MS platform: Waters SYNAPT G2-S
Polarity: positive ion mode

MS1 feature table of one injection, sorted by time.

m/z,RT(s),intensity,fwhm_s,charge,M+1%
185.116,307,2.9e2,39,-,-
207.097,307,2.5e2,31,-,-
385.144,311,1.4e3,28,-,-
236.937,311,1.3e3,87,-,-
523.078,311,5.9e2,24,-,-
201.163,311,4.7e2,20,-,-
307.860,311,4.5e2,59,-,-
116.951,311,3.7e2,144,-,-
124.964,311,2.4e2,28,-,-
409.180,316,2.2e3,28,-,-
151.922,316,1.4e3,165,-,-
223.906,316,8.4e2,140,-,-
250.898,316,7.8e2,72,-,-
208.943,316,7.6e2,144,-,-
218.927,319,1.3e3,192,-,-
245.894,319,7.8e2,100,-,-
191.940,319,7.7e2,112,-,-
567.295,319,4.3e2,28,-,-
193.915,319,4.1e2,109,-,-
220.933,319,3.9e2,56,-,-
247.891,319,3.3e2,28,-,-
269.908,319,3.3e2,33,-,-
149.907,319,2.7e2,49,-,-
217.158,324,1.4e3,24,-,-
429.170,324,1.3e3,24,-,-
191.142,324,1.2e3,16,-,-
126.971,324,1.2e3,242,-,-
209.939,324,8.2e2,87,-,-
181.932,324,6.3e2,124,-,-
124.956,324,3.5e2,63,-,-
103.956,324,2.8e2,61,-,-
149.023,327,1.5e3,28,-,-
245.076,327,1.0e3,31,-,-
114.971,327,7.4e2,192,-,-
217.104,327,6.2e2,76,-,-
214.918,327,4.9e2,43,-,-
286.922,327,4.0e2,21,-,-
287.915,327,2.9e2,33,-,-
285.879,327,2.2e2,28,-,-
227.882,327,1.8e2,31,-,-
407.128,332,2.4e3,15,-,-
239.057,332,1.1e3,28,-,-
167.917,332,8.7e2,76,-,-
187.126,332,6.6e2,97,-,-
192.947,332,6.2e2,127,-,-
231.099,332,6.2e2,20,-,-
331.206,332,4.1e2,24,-,-
220.113,332,3.2e2,100,-,-
265.142,335,2.1e3,25,-,-
421.143,335,2.0e3,12,-,-
229.121,335,1.6e3,12,-,-
123.080,335,1.3e3,23,-,-
131.950,335,6.5e2,125,-,-
148.112,335,5.8e2,89,-,-
101.940,335,5.1e2,31,-,-
282.221,335,4.1e2,72,-,-
124.086,335,3.1e2,39,-,-
261.130,335,3.1e2,67,-,-
188.939,335,2.1e2,23,-,-
203.142,339,2.3e3,15,-,-
142.966,339,8.7e2,185,-,-
110.009,339,4.5e2,20,-,-
196.911,339,3.7e2,67,-,-
425.139,344,1.9e3,20,1,20
141.958,344,1.2e3,222,-,-
399.159,344,6.6e2,25,-,-
410.148,344,4.6e2,36,-,-
345.186,347,1.3e3,16,-,-
373.146,347,7.2e2,20,-,-
429.163,352,2.4e3,20,-,-
303.085,352,1.8e3,25,-,-
473.198,352,1.6e3,25,-,-
367.170,352,1.4e3,20,-,-
180.101,352,1.1e3,70,-,-
325.160,352,6.8e2,35,-,-
239.090,352,5.5e2,25,-,-
391.132,355,9.3e2,20,-,-
431.184,360,2.5e3,29,-,-
269.134,360,2.5e3,25,-,-
179.106,360,2.0e3,62,-,-
157.101,360,1.6e3,78,-,-
236.168,360,1.5e3,24,-,-
155.085,360,1.4e3,62,-,-
239.125,360,7.3e2,24,-,-
425.175,360,7.0e2,28,-,-
383.129,360,6.7e2,17,-,-
151.075,364,1.7e3,15,-,-
435.159,364,1.4e3,53,-,-
217.121,364,1.3e3,25,-,-
183.116,364,1.1e3,57,-,-
153.069,364,8.0e2,25,-,-
239.162,367,2.5e3,49,-,-
427.157,367,2.1e3,15,-,-
185.115,367,8.1e2,40,-,-
453.206,372,2.4e3,71,-,-
121.065,372,2.3e3,20,-,-
107.085,372,2.3e3,44,-,-
604.330,372,2.1e3,17,-,-
471.218,372,2.1e3,25,-,-
478.263,372,2.0e3,29,-,-
128.062,372,1.8e3,53,-,-
143.085,372,1.5e3,66,-,-
141.070,372,1.5e3,78,-,-
107.049,372,1.5e3,20,-,-
475.188,372,1.4e3,50,-,-
179.070,372,1.1e3,29,-,-
397.255,372,1.0e3,37,-,-
227.142,372,8.4e2,54,-,-
175.074,372,6.6e2,20,-,-
215.105,376,2.2e3,54,-,-
219.137,376,2.1e3,54,-,-
187.111,376,2.0e3,61,-,-
118.065,376,1.5e3,78,-,-
135.080,376,1.4e3,57,-,-
483.144,376,1.2e3,33,-,-
285.183,376,1.1e3,57,-,-
399.198,380,2.3e3,29,-,-
245.153,380,1.8e3,54,-,-
393.222,380,1.8e3,46,-,-
259.131,380,1.8e3,41,-,-
181.086,380,1.8e3,32,-,-
305.135,380,1.7e3,20,-,-
166.086,380,1.5e3,32,-,-
173.096,380,1.4e3,54,-,-
177.163,380,1.4e3,36,-,-
291.156,380,1.2e3,74,-,-
243.137,380,1.1e3,57,-,-
221.137,380,5.9e2,45,-,-
130.050,384,2.0e3,57,-,-
185.132,384,1.8e3,66,-,-
535.248,384,1.5e3,46,-,-
309.166,384,1.5e3,34,-,-
383.164,384,1.2e3,17,-,-
395.166,384,1.1e3,37,-,-
191.142,384,9.0e2,94,-,-
172.975,389,2.5e3,42,-,-
221.115,389,1.6e3,34,-,-
232.996,389,1.5e3,82,-,-
401.211,389,1.3e3,49,-,-
279.095,389,1.3e3,29,-,-
207.137,389,1.2e3,74,-,-
451.155,389,1.2e3,37,-,-
441.172,389,9.9e2,29,-,-
233.078,389,8.4e2,53,-,-
179.143,389,8.2e2,41,-,-
199.111,389,6.9e2,61,-,-
423.196,389,6.4e2,24,-,-
314.174,392,2.5e3,44,-,-
338.138,392,2.2e3,24,-,-
247.168,392,2.1e3,49,-,-
397.182,392,2.0e3,24,-,-
163.111,392,1.7e3,54,-,-
203.142,392,1.7e3,57,-,-
129.068,392,1.6e3,53,-,-
217.122,392,1.5e3,69,-,-
171.116,392,1.4e3,89,-,-
411.233,392,1.4e3,20,-,-
189.127,392,1.2e3,78,-,-
355.136,392,1.1e3,34,-,-
273.183,392,1.1e3,53,-,-
307.150,392,1.0e3,66,-,-
229.157,392,8.7e2,29,-,-
333.166,392,8.6e2,61,-,-
287.162,392,8.2e2,44,-,-
427.191,396,2.1e3,29,-,-
277.214,396,1.7e3,37,-,-
177.127,396,1.5e3,57,-,-
165.069,396,1.3e3,61,-,-
259.167,396,1.2e3,20,-,-
257.152,396,1.2e3,24,-,-
337.160,396,1.1e3,50,-,-
395.237,396,1.1e3,69,-,-
325.196,396,1.1e3,54,-,-
551.238,396,7.5e2,20,-,-
553.259,401,2.3e3,25,-,-
429.207,401,2.1e3,17,-,-
483.217,401,1.6e3,54,-,-
215.143,401,1.4e3,42,-,-
109.101,401,1.3e3,69,-,-
433.183,401,1.1e3,37,-,-
307.188,401,9.4e2,49,-,-
409.217,401,8.5e2,66,-,-
203.178,404,2.3e3,53,-,-
263.162,404,1.8e3,49,-,-
217.158,404,1.6e3,66,-,-
367.173,404,1.5e3,12,-,-
303.155,404,1.3e3,44,-,-
339.176,404,1.3e3,57,-,-
303.194,404,8.2e2,44,-,-
353.246,409,2.5e3,22,-,-
371.257,409,2.3e3,29,-,-
175.111,409,1.9e3,57,-,-
318.172,409,1.7e3,24,-,-
463.191,409,1.7e3,32,-,-
379.243,409,1.6e3,33,-,-
193.121,409,1.6e3,29,-,-
443.186,409,1.5e3,25,-,-
467.185,409,1.3e3,22,-,-
249.184,409,1.3e3,86,-,-
165.127,409,1.2e3,45,-,-
